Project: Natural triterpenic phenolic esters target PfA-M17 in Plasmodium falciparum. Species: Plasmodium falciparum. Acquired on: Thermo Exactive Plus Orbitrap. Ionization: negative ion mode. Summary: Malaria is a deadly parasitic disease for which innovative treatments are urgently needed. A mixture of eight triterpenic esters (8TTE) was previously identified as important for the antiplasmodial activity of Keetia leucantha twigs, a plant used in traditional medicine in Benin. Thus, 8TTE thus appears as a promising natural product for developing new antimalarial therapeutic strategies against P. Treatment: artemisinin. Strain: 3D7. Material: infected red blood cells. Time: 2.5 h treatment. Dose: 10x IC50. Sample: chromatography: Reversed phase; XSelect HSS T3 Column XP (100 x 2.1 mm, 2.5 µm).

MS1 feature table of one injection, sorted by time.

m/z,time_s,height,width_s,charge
141.017,803,3.4e6,16,-
290.214,803,2.3e6,15,1
143.071,803,2.3e6,3,-
244.155,803,2.2e6,20,-
191.016,803,8.0e5,5,-
191.096,803,7.9e5,5,-
289.218,803,5.7e5,14,1
115.003,804,2.9e6,4,1
231.014,804,7.2e5,3,-
443.124,805,1.2e6,5,1
242.212,806,2.7e6,13,1
336.050,806,9.9e5,5,1
386.016,806,7.5e5,6,1
143.071,807,3.8e6,7,1
244.155,807,2.4e6,10,1
156.103,807,6.2e5,32,-
304.176,808,1.4e6,30,-
390.115,808,5.5e5,6,1
218.139,811,2.9e6,10,-
248.023,811,1.8e6,5,1
274.166,811,1.5e6,22,-
228.160,811,9.0e5,10,1
450.981,811,5.9e5,8,1
435.118,811,1.8e6,5,1
429.020,811,1.1e6,6,1
131.071,813,3.8e6,7,1
218.139,813,2.8e6,5,-
230.176,813,1.4e6,19,-
443.124,813,1.3e6,5,1
376.081,813,8.3e5,4,-
399.009,814,2.2e6,5,1
246.017,814,7.4e5,6,1
368.999,814,5.3e6,4,1
461.010,814,1.1e6,3,1
273.001,814,6.5e5,5,1
360.970,814,5.7e5,3,-
524.981,815,3.4e6,3,1
202.035,815,2.7e6,3,1
678.983,815,9.6e5,3,-
377.012,815,7.6e5,4,-
388.028,815,6.2e5,3,-
604.069,815,5.1e6,5,1
274.981,815,4.4e6,3,1
751.039,815,1.4e6,3,1
377.085,815,1.2e6,5,-
905.042,815,6.3e5,3,1
284.910,815,5.4e5,3,-
308.978,816,1.6e6,4,1
210.982,816,1.6e6,5,-
175.024,816,8.8e5,3,-
544.963,817,9.7e5,3,-
418.039,817,8.8e5,3,1
780.032,817,7.6e5,3,-
690.915,817,2.3e6,4,1
290.967,817,1.7e6,6,-
712.876,817,1.3e6,3,-
546.942,817,9.9e5,4,1
866.879,817,7.4e5,3,-
374.878,817,7.3e5,11,-
484.941,817,6.5e5,3,-
916.974,818,1.4e6,4,1
282.020,818,6.7e5,6,2
168.981,818,5.4e5,5,-
897.893,818,7.0e5,5,1
174.627,818,6.8e5,8,-
324.050,818,5.9e5,5,-
809.911,818,5.8e5,3,-
466.931,819,9.3e5,5,-
141.092,819,6.5e5,5,-
168.990,819,3.0e6,3,-
200.953,819,1.7e6,6,-
484.062,819,1.1e6,5,1
354.983,819,7.6e5,4,-
359.002,819,7.3e5,5,-
985.874,819,5.6e5,4,-
358.906,820,2.2e6,10,-
303.083,820,1.1e6,5,1
534.869,820,8.4e5,6,-
791.331,820,6.4e5,7,2
767.423,820,6.0e5,7,-
127.584,821,2.2e6,10,-
302.533,821,2.0e6,6,2
966.792,821,1.4e6,5,1
790.829,821,5.1e6,7,1
614.865,821,3.3e6,9,1
898.420,821,1.8e6,7,1
782.037,821,1.7e6,6,1
154.998,821,7.9e5,3,-
703.349,821,7.4e5,6,-
915.355,821,6.4e5,8,1
520.918,821,6.1e5,4,-
830.424,821,5.7e5,6,-
168.990,822,4.5e6,3,-
344.954,822,2.7e6,5,1
918.031,822,2.7e6,6,1
649.997,822,1.7e6,6,1
201.412,822,1.5e6,10,-
553.340,822,8.1e5,11,-
855.405,822,7.6e5,8,-
739.392,822,7.3e5,10,-
